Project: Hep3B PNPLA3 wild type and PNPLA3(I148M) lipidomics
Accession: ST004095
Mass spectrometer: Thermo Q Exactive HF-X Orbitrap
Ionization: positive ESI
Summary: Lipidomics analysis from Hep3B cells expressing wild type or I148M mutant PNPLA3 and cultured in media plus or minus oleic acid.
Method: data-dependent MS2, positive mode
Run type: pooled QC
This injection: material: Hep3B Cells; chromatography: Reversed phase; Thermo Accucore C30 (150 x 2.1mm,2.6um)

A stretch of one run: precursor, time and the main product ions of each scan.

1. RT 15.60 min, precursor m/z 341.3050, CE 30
- 302.7852:100
- 299.0612:81
- 341.3032:79
- 57.0705:57
- 186.0560:35
- 316.0464:34
- 290.8194:33
- 52.0047:32
- 50.9887:31
- 123.0942:30

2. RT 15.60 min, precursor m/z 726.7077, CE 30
- 381.3846:100
- 302.7851:85
- 137.9689:58
- 465.3123:58
- 610.7460:56
- 584.5477:55
- 221.2821:55
- 58.9801:54
- 137.9799:51

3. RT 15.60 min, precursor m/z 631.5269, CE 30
- 302.7961:100
- 631.5264:64
- 506.5801:40
- 520.3168:38
- 622.5962:36
- 362.8832:33
- 156.1057:31
- 409.1055:30
- 153.1416:30
- 305.1597:29
- 207.0267:28

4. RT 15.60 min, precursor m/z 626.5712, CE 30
- 302.7808:100
- 302.8000:73
- 339.2882:70
- 350.0114:54
- 257.7639:53
- 81.0163:52
- 53.0023:52
- 278.3360:51
- 412.1753:51
- 192.2127:50
- 163.8210:49
- 107.9074:46

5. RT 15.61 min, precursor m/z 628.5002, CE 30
- 262.2524:100
- 133.0855:20
- 89.0601:20
- 302.7911:16
- 280.2629:15
- 264.2678:14
- 505.3202:9
- 187.2315:8
- 86.9078:8
- 122.9317:8
- 57.9268:7
- 116.0137:7
- 69.0568:7
- 82.9883:7

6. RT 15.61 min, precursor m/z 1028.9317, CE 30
- 384.3253:100
- 401.3520:34
- 302.7950:14
- 385.3289:9
- 701.1515:6
- 117.0704:5
- 367.2983:4
- 507.2129:4
- 86.0446:4
- 111.8859:4
- 337.2689:4
- 281.9449:4
- 123.8766:4

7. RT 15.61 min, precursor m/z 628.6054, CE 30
- 262.2526:100
- 215.0081:22
- 264.2676:16
- 89.0601:14
- 280.2636:11
- 133.0857:10
- 494.4919:9
- 302.7943:9
- 376.7379:8
- 250.2521:7
- 269.0698:7
- 293.2944:6
- 496.8940:6
- 356.4061:6
- 591.8084:6
- 329.0513:6
- 212.1993:6
- 355.0980:5
- 55.9675:5

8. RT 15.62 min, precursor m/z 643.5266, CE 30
- 643.5246:100
- 302.7852:70
- 627.4998:21
- 50.9780:18
- 250.3034:18
- 161.9918:18
- 53.9829:17
- 72.0530:17

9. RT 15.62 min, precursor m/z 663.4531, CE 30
- 381.3832:100
- 495.2643:87
- 302.7873:79
- 364.3574:32
- 100.1124:32
- 439.2032:21
- 645.6262:20
- 551.3258:17
- 123.0326:16
- 314.7258:15
- 560.8989:15
- 113.8661:15
- 186.0244:14
- 291.9407:14
- 451.9020:14
- 58.0525:13
- 195.9857:13
- 135.9867:11

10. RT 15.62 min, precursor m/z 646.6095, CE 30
- 262.2525:100
- 302.7851:31
- 382.3870:29
- 381.3817:12
- 92.9869:10
- 422.0211:10
- 100.1121:10
- 356.3618:9
- 378.1199:9
- 138.9817:8
- 434.0911:8
- 63.9793:8
- 151.0239:8
- 333.3234:8
- 244.8225:8
- 58.0518:7

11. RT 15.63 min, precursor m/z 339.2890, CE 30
- 339.2890:100
- 302.7821:89
- 302.7981:84
- 67.0546:72
- 62.0284:71
- 264.7284:65
- 53.9240:64
- 203.9885:59

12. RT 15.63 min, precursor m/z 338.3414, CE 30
- 163.1628:100
- 284.8396:100
- 131.9740:94
- 86.9101:81

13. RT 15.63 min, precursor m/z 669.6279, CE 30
- 386.3407:100
- 302.7910:42
- 105.0702:40
- 273.1743:24
- 612.2390:24
- 76.0631:22
- 411.8156:21
- 197.7980:20
- 335.1308:19

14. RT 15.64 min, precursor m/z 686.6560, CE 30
- 386.3408:100
- 387.3438:62
- 385.3285:45
- 302.7887:34
- 105.0700:24
- 384.3251:21
- 332.2753:12
- 434.1493:12
- 358.3089:11
- 330.7472:11
- 151.1946:10
- 111.1117:10
- 440.4079:10
- 428.7798:10
- 272.1169:10
- 201.1542:9
- 52.9953:9

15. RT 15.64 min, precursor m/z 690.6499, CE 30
- 213.2094:100
- 262.2524:52
- 302.7964:22
- 613.0278:20
- 192.7991:17
- 263.2443:17
- 171.9681:16
- 549.8669:16
- 65.9508:15
- 136.8730:15
- 201.9915:15

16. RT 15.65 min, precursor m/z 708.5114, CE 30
- 495.2656:100
- 551.3282:57
- 302.8013:37
- 302.7814:35
- 298.9132:20
- 170.0168:20
- 338.3858:20
- 184.1810:19
- 667.2063:19
- 166.8864:19
- 581.3817:17
- 210.8610:17

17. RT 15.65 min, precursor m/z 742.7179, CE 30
- 74.0970:100
- 302.7845:34
- 472.3397:18
- 483.5126:17
- 418.4225:16
- 217.9753:15

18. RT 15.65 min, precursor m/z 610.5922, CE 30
- 262.2524:100
- 302.7872:6
- 296.9162:5
- 105.0080:4
- 162.8746:4
- 403.3046:4
- 126.8645:4
- 379.6850:4
- 124.0677:4
- 136.9115:4

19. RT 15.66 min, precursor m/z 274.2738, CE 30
- 274.2735:100
- 211.8162:22
- 256.2635:4
- 62.0407:4
- 131.9344:3
- 123.9188:3
- 71.9238:2

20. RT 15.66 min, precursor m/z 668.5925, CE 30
- 668.5936:100
- 302.7953:8
- 387.3453:5
- 386.3405:3
- 91.8676:3
- 302.7768:3
- 583.2538:3
- 125.8689:3
- 418.4857:3
- 637.5969:2
- 111.0130:2
- 301.3530:2
- 73.0060:2
- 191.8311:2
- 144.9960:2
- 180.7802:2

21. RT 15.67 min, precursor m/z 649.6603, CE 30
- 383.3987:100
- 100.1123:35
- 366.3728:26
- 302.7909:12
- 504.6817:11
- 137.0094:11
- 420.7541:11
- 610.8212:10
- 620.4084:10
- 86.0077:10
- 235.0057:9
- 422.9572:9
- 241.1908:8
- 56.9239:8
- 83.9571:8

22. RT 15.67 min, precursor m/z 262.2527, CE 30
- 262.2523:100
- 62.0860:8
- 129.1698:7
- 225.9445:6
- 189.9015:6
- 100.0471:6
- 152.0130:6
- 124.1444:6

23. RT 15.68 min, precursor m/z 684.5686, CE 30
- 302.7988:100
- 385.3281:86
- 384.3246:65
- 105.0699:37
- 359.0283:34
- 377.9443:28
- 173.9867:28
- 242.2676:27
- 642.7615:27
- 274.1252:27
- 387.7378:26
- 135.9409:26
- 167.8011:26
- 315.1427:24
- 120.8667:24

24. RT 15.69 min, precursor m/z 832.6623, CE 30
- 832.6629:100
- 355.0692:16
- 302.7815:16
- 299.0609:14
- 184.0734:9
- 91.0576:9
- 104.0064:8
- 397.4374:8
- 167.0551:8
- 302.8012:7
- 140.0241:7
- 375.0093:7
- 57.9621:6

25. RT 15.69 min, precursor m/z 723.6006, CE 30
- 723.6002:100
- 302.7879:24
- 495.2654:13
- 278.0569:5
- 181.1833:5
- 217.1579:5
- 273.1733:5
- 183.9038:5

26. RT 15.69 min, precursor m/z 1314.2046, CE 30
- 668.5937:100
- 669.5961:68
- 302.7902:22
- 1306.8029:6
- 1147.7988:6
- 129.8875:5
- 1247.6311:5
- 400.4634:5
- 227.2718:5
- 301.8560:4
- 309.8410:4
- 668.6549:4

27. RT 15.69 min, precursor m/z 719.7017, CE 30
- 74.0969:100
- 262.2524:44
- 302.8026:42
- 302.7788:36
- 501.0050:23
- 620.2706:21
- 398.6568:21
- 227.1558:19
- 191.9566:19
- 243.0640:19
- 67.9179:19

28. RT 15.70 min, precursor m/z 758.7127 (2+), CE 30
- 184.0730:100
- 299.0611:28
- 302.7980:25
- 359.0285:13
- 384.3245:12
- 414.3697:11
- 702.2713:11
- 192.4921:8
- 386.3405:8
- 167.0547:8
- 853.3162:8
- 859.7650:7
- 122.2133:7
- 502.9364:7
- 259.8775:7
- 156.7601:6
- 285.0100:6
- 128.0603:6
- 292.3666:6
- 149.0450:6

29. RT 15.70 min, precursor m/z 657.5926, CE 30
- 302.7860:100
- 358.3090:68
- 590.1610:32
- 384.3242:31
- 366.8820:25
- 202.8500:24
- 352.1150:24
- 168.9659:24
- 123.8365:23
- 162.9969:23
- 66.8849:20

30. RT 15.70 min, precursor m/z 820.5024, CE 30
- 302.8024:100
- 302.7807:77
- 702.5883:62
- 422.8904:59
- 716.8905:56
- 289.3387:45
- 104.8518:44
- 141.9216:42
- 100.9511:42
- 116.0471:42

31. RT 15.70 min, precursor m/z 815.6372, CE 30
- 184.0730:100
- 185.0765:23
- 186.0774:7
- 86.0968:4

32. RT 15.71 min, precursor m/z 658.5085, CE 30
- 89.0600:100
- 302.7856:93
- 133.0854:80
- 358.3085:36
- 536.4144:30
- 310.1685:28
- 560.5004:28
- 325.1296:27
- 555.2850:26
- 398.1873:26
- 380.8582:26
- 203.9835:26
- 638.7565:25
- 107.0734:25
- 196.1388:24
- 394.8394:24
- 84.9945:22
- 150.8865:22

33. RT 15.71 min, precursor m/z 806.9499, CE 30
- 302.8000:100
- 184.0726:68
- 302.7787:54
- 701.9043:52
- 384.9365:32
- 113.1468:31
- 203.8273:31
- 230.0964:30

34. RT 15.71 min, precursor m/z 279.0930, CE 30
- 279.0928:100
- 213.2647:14
- 149.0229:12
- 213.2496:8
- 177.1624:5
- 70.8985:5
- 219.0565:5
- 130.0940:5
- 82.9181:4

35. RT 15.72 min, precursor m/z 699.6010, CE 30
- 211.1447:100
- 384.3240:30
- 400.3191:22
- 302.7999:22
- 302.7812:19
- 417.3473:18
- 283.2036:13
- 466.3873:13
- 391.9412:13
- 62.0661:12
- 660.4246:12
- 408.6685:12
- 362.0107:11
- 200.0594:11
- 70.9357:10
- 148.0312:9
- 169.1546:9
- 157.1384:9

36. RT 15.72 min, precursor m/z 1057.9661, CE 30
- 302.7949:100
- 74.0969:70
- 384.3267:36
- 385.3266:28
- 812.0348:27
- 504.3943:24
- 796.2648:22
- 706.3231:22
- 133.8671:21
- 220.9749:21
- 178.8811:20
- 115.0767:20
- 179.2025:19
- 150.0147:19
- 234.1033:19
- 265.0725:19

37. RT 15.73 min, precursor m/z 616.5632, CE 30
- 616.5645:100
- 302.7862:48
- 89.0599:43
- 171.1199:41
- 432.0216:35
- 561.1895:35
- 367.2447:35
- 156.8605:33
- 348.9591:32
- 185.2079:31

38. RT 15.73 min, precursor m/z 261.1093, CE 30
- 261.1095:100
- 255.2697:31
- 136.8277:27
- 243.8829:27
- 191.9668:25
- 184.9524:24
- 65.9821:22

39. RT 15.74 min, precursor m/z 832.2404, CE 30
- 299.0609:100
- 302.7830:92
- 355.0687:77
- 703.5034:62
- 239.0954:58
- 302.8044:56
- 198.7641:38
- 285.0080:34
- 443.1709:33
- 99.0675:32
- 622.4609:32
- 133.1514:32
- 286.8477:30
- 199.0557:29
- 204.8242:26
- 123.0714:26

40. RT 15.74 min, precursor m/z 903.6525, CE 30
- 302.7850:100
- 652.5982:81
- 720.2559:31
- 720.1706:27
- 86.0968:18
- 200.0231:17
- 776.5862:16
- 551.8860:15
- 246.9549:14
- 544.9036:14
- 128.1548:13
- 65.9823:12
